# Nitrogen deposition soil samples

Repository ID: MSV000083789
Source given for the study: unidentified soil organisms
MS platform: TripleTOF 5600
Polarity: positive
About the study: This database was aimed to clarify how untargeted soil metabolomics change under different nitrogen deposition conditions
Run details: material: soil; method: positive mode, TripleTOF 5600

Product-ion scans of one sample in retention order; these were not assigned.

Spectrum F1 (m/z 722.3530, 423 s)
| m/z | rel. int. |
|---|---|
| 131.0502 | 152 |
| 149.0258 | 65 |
| 161.0596 | 93 |
| 162.0718 | 114 |
| 163.0768 | 182 |
| 177.0540 | 53 |
| 179.0740 | 62 |
| 215.0730 | 229 |
| 295.1071 | 91 |
| 307.0976 | 943 |
| 318.2479 | 148 |
| 339.1212 | 999 |
| 427.2259 | 69 |
| 441.2006 | 398 |

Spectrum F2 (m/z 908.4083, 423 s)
| m/z | rel. int. |
|---|---|
| 69.0345 | 315 |
| 129.0547 | 108 |
| 155.0710 | 511 |
| 215.0919 | 46 |
| 241.1104 | 196 |
| 259.1146 | 254 |
| 259.1278 | 203 |
| 307.1063 | 55 |
| 327.1506 | 171 |
| 517.2362 | 287 |
| 613.2854 | 156 |
| 613.3239 | 313 |
| 908.4025 | 999 |

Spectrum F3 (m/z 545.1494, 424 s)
| m/z | rel. int. |
|---|---|
| 137.0609 | 107 |
| 161.0588 | 66 |
| 291.1011 | 206 |
| 292.1051 | 274 |
| 323.1248 | 157 |
| 324.1342 | 193 |
| 426.2053 | 65 |
| 488.1659 | 53 |
| 489.1649 | 228 |
| 516.1501 | 190 |
| 517.1527 | 167 |
| 528.1419 | 50 |
| 528.1826 | 73 |
| 545.1540 | 999 |

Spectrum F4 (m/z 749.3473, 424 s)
| m/z | rel. int. |
|---|---|
| 69.0350 | 402 |
| 155.0703 | 999 |
| 156.0777 | 158 |
| 241.1020 | 466 |
| 259.1174 | 298 |
| 318.2360 | 208 |
| 327.1450 | 420 |
| 345.1562 | 432 |
| 413.1861 | 158 |
| 431.1954 | 121 |
| 448.2211 | 124 |
| 453.2589 | 124 |
| 517.2207 | 310 |
| 749.3470 | 768 |

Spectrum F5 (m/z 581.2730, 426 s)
| m/z | rel. int. |
|---|---|
| 105.0705 | 54 |
| 131.0486 | 96 |
| 133.0672 | 48 |
| 161.0612 | 180 |
| 163.0753 | 129 |
| 193.0863 | 689 |
| 284.2644 | 45 |
| 291.1000 | 95 |
| 296.2568 | 63 |
| 317.1458 | 83 |
| 318.2036 | 47 |
| 323.1284 | 98 |
| 479.2016 | 72 |
| 581.2669 | 999 |

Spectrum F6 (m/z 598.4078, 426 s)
| m/z | rel. int. |
|---|---|
| 137.1270 | 23 |
| 161.0622 | 50 |
| 163.0833 | 30 |
| 195.1155 | 42 |
| 245.2363 | 31 |
| 280.2590 | 102 |
| 281.2692 | 75 |
| 282.2686 | 130 |
| 283.2838 | 64 |
| 301.1487 | 35 |
| 318.2112 | 30 |
| 318.2442 | 30 |
| 320.2559 | 999 |
| 598.4133 | 32 |

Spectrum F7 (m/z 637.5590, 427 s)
| m/z | rel. int. |
|---|---|
| 80.0524 | 82 |
| 109.1024 | 64 |
| 279.2268 | 68 |
| 279.2413 | 154 |
| 280.2663 | 86 |
| 296.2588 | 999 |
| 297.2603 | 282 |
| 307.2642 | 189 |
| 320.2615 | 174 |
| 321.2726 | 73 |
| 339.2491 | 283 |
| 340.2432 | 66 |
| 341.3152 | 95 |
| 342.3014 | 332 |

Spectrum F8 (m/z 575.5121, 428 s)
| m/z | rel. int. |
|---|---|
| 121.1017 | 131 |
| 141.1236 | 94 |
| 161.0589 | 363 |
| 163.0782 | 76 |
| 179.0708 | 159 |
| 193.0845 | 576 |
| 279.2234 | 494 |
| 279.2375 | 380 |
| 291.0902 | 101 |
| 296.2602 | 999 |
| 318.2389 | 106 |
| 393.1505 | 78 |
| 393.1714 | 118 |
| 559.3920 | 140 |

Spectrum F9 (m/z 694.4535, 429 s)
| m/z | rel. int. |
|---|---|
| 261.2198 | 552 |
| 334.2070 | 292 |
| 335.2574 | 434 |
| 353.2735 | 684 |
| 397.2011 | 999 |
| 399.2438 | 393 |
| 419.3325 | 393 |
| 437.3359 | 363 |
| 479.3521 | 270 |
| 497.3205 | 326 |
| 497.3712 | 357 |
| 599.3817 | 201 |
| 625.3895 | 295 |
| 625.4223 | 217 |

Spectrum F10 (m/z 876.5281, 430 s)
| m/z | rel. int. |
|---|---|
| 161.0610 | 57 |
| 163.0790 | 63 |
| 193.0852 | 139 |
| 285.1076 | 40 |
| 295.1541 | 36 |
| 317.1382 | 21 |
| 318.2406 | 999 |
| 325.1479 | 16 |
| 479.2135 | 52 |
| 581.2707 | 956 |
| 581.3580 | 22 |
| 841.4912 | 26 |

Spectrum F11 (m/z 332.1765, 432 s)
| m/z | rel. int. |
|---|---|
| 55.0580 | 44 |
| 57.0731 | 90 |
| 67.0201 | 291 |
| 80.0512 | 265 |
| 91.0528 | 170 |
| 105.0677 | 122 |
| 107.0876 | 61 |
| 121.1005 | 130 |
| 127.0432 | 999 |
| 128.0394 | 803 |
| 163.0733 | 76 |
| 212.1017 | 173 |
| 279.2243 | 297 |

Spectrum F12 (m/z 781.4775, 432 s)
| m/z | rel. int. |
|---|---|
| 85.0657 | 117 |
| 109.0297 | 59 |
| 127.0387 | 438 |
| 128.0419 | 50 |
| 211.0966 | 999 |
| 212.0991 | 339 |
| 295.1562 | 50 |
| 313.1546 | 36 |
| 314.1798 | 39 |
| 331.1737 | 893 |
| 332.1788 | 889 |
| 415.2310 | 108 |
| 416.2379 | 47 |
| 781.4756 | 41 |

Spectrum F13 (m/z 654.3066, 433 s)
| m/z | rel. int. |
|---|---|
| 105.0728 | 68 |
| 107.0502 | 164 |
| 133.0643 | 122 |
| 145.0633 | 223 |
| 147.0787 | 113 |
| 163.0750 | 135 |
| 189.0961 | 73 |
| 207.0980 | 76 |
| 293.2209 | 91 |
| 295.2379 | 68 |
| 296.2583 | 137 |
| 537.3388 | 92 |
| 537.3600 | 62 |
| 654.3062 | 999 |

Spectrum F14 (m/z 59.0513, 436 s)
| m/z | rel. int. |
|---|---|
| 41.0398 | 41 |
| 41.0452 | 27 |
| 42.0133 | 150 |
| 43.0205 | 999 |
| 44.0265 | 28 |
| 51.9979 | 25 |
| 53.0055 | 19 |
| 54.0019 | 13 |
| 54.0106 | 28 |
| 59.0495 | 52 |

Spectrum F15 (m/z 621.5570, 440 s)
| m/z | rel. int. |
|---|---|
| 81.0740 | 74 |
| 95.0850 | 64 |
| 123.1121 | 36 |
| 127.1106 | 74 |
| 135.1154 | 95 |
| 149.1317 | 60 |
| 167.1393 | 85 |
| 191.1481 | 45 |
| 279.2285 | 233 |
| 289.2520 | 84 |
| 291.2755 | 168 |
| 296.2575 | 999 |
| 308.2947 | 230 |
| 324.2927 | 206 |

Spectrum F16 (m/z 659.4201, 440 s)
| m/z | rel. int. |
|---|---|
| 95.0829 | 116 |
| 121.1018 | 218 |
| 215.1465 | 233 |
| 309.2220 | 279 |
| 362.2593 | 415 |
| 401.3057 | 159 |
| 419.3121 | 162 |
| 419.3338 | 406 |
| 437.3488 | 249 |
| 479.3423 | 130 |
| 479.3629 | 174 |
| 599.3918 | 873 |
| 642.4307 | 999 |
| 642.4601 | 201 |

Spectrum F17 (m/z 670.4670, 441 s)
| m/z | rel. int. |
|---|---|
| 95.0871 | 30 |
| 132.0995 | 53 |
| 161.1319 | 77 |
| 194.1142 | 170 |
| 211.1728 | 177 |
| 245.2271 | 143 |
| 263.2400 | 248 |
| 280.2599 | 460 |
| 281.2465 | 51 |
| 298.2730 | 999 |
| 311.2560 | 54 |
| 320.2674 | 109 |

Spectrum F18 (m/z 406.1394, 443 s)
| m/z | rel. int. |
|---|---|
| 73.0489 | 47 |
| 133.0122 | 34 |
| 149.0449 | 295 |
| 191.0005 | 99 |
| 207.0329 | 999 |
| 223.0652 | 546 |
| 225.0502 | 73 |
| 248.9900 | 73 |
| 265.0286 | 99 |
| 266.9964 | 55 |
| 281.0504 | 542 |
| 297.0851 | 183 |
| 355.0698 | 106 |
| 371.1044 | 48 |

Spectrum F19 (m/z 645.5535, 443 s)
| m/z | rel. int. |
|---|---|
| 245.2336 | 11 |
| 298.2778 | 47 |
| 320.2574 | 999 |
| 321.2674 | 68 |
| 348.2876 | 835 |

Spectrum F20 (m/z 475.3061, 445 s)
| m/z | rel. int. |
|---|---|
| 69.0680 | 79 |
| 81.0722 | 257 |
| 91.0547 | 182 |
| 109.1007 | 298 |
| 133.0640 | 274 |
| 137.0598 | 445 |
| 147.0837 | 577 |
| 189.0897 | 262 |
| 196.0990 | 999 |
| 286.2452 | 483 |
| 303.2224 | 497 |
| 475.3069 | 622 |

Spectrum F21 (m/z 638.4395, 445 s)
| m/z | rel. int. |
|---|---|
| 81.0722 | 88 |
| 93.0706 | 31 |
| 109.1010 | 51 |
| 135.1237 | 151 |
| 291.2759 | 56 |
| 308.2940 | 999 |
| 356.3583 | 246 |

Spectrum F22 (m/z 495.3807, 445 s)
| m/z | rel. int. |
|---|---|
| 79.0590 | 164 |
| 86.0983 | 143 |
| 109.0978 | 161 |
| 121.0677 | 68 |
| 133.1101 | 71 |
| 167.1403 | 40 |
| 170.1171 | 379 |
| 171.0990 | 503 |
| 184.0731 | 999 |
| 185.0784 | 565 |
| 216.1243 | 745 |
| 245.2250 | 48 |
| 263.2423 | 250 |
| 280.2564 | 387 |

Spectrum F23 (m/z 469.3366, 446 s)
| m/z | rel. int. |
|---|---|
| 81.0695 | 94 |
| 107.0845 | 46 |
| 121.0950 | 49 |
| 189.1654 | 82 |
| 280.2654 | 175 |
| 297.2433 | 26 |
| 423.3426 | 245 |
| 469.3332 | 999 |

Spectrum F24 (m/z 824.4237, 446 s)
| m/z | rel. int. |
|---|---|
| 161.0601 | 379 |
| 163.0784 | 381 |
| 179.0709 | 386 |
| 263.1230 | 251 |
| 291.1064 | 282 |
| 297.1130 | 320 |
| 321.1032 | 296 |
| 451.1476 | 263 |
| 483.1771 | 953 |
| 553.2239 | 389 |
| 585.2418 | 999 |
| 585.2656 | 375 |
| 687.3256 | 487 |
| 705.3144 | 247 |

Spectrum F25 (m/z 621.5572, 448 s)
| m/z | rel. int. |
|---|---|
| 123.1249 | 54 |
| 135.1157 | 57 |
| 139.1081 | 58 |
| 210.1814 | 71 |
| 212.1985 | 72 |
| 233.2251 | 168 |
| 273.2554 | 61 |
| 280.1605 | 62 |
| 296.2588 | 999 |
| 307.2598 | 237 |
| 308.2986 | 484 |
| 324.2726 | 66 |
| 324.2884 | 99 |
| 324.3037 | 220 |

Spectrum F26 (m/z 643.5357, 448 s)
| m/z | rel. int. |
|---|---|
| 133.0898 | 56 |
| 233.2140 | 19 |
| 318.2401 | 999 |
| 320.2397 | 33 |
| 320.2569 | 98 |
| 346.2719 | 756 |
| 347.2658 | 57 |
| 347.2821 | 91 |
| 348.2879 | 199 |

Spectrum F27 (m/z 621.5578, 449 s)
| m/z | rel. int. |
|---|---|
| 135.1162 | 58 |
| 233.2205 | 56 |
| 233.2393 | 56 |
| 243.2241 | 57 |
| 261.2136 | 133 |
| 277.2260 | 61 |
| 279.2375 | 107 |
| 296.2598 | 523 |
| 307.2609 | 319 |
| 307.2744 | 88 |
| 308.3114 | 64 |
| 324.2913 | 999 |
| 325.2905 | 83 |
| 603.4869 | 67 |

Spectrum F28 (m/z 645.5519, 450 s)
| m/z | rel. int. |
|---|---|
| 221.1376 | 30 |
| 261.1585 | 33 |
| 302.2560 | 89 |
| 303.1530 | 58 |
| 318.2413 | 119 |
| 319.2279 | 73 |
| 320.2570 | 880 |
| 321.2639 | 46 |
| 346.2842 | 81 |
| 347.2734 | 71 |
| 348.2850 | 999 |
| 348.3146 | 29 |
| 349.2856 | 58 |
| 600.4158 | 100 |

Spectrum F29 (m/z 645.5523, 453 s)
| m/z | rel. int. |
|---|---|
| 227.1670 | 70 |
| 233.1610 | 45 |
| 261.1570 | 54 |
| 302.2321 | 44 |
| 320.2532 | 961 |
| 346.2591 | 78 |
| 346.2762 | 113 |
| 348.2498 | 55 |
| 348.2889 | 999 |
| 349.3099 | 71 |
| 374.2539 | 49 |
| 487.3249 | 148 |
| 600.3870 | 62 |
| 600.4172 | 159 |

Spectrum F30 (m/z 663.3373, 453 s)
| m/z | rel. int. |
|---|---|
| 91.0536 | 79 |
| 119.0481 | 97 |
| 147.0449 | 999 |
| 175.0771 | 16 |
| 189.1189 | 33 |
| 320.2532 | 95 |
| 320.2712 | 64 |
| 321.2642 | 42 |
| 347.2727 | 66 |
| 348.2895 | 66 |
| 364.2674 | 45 |
| 499.3038 | 26 |
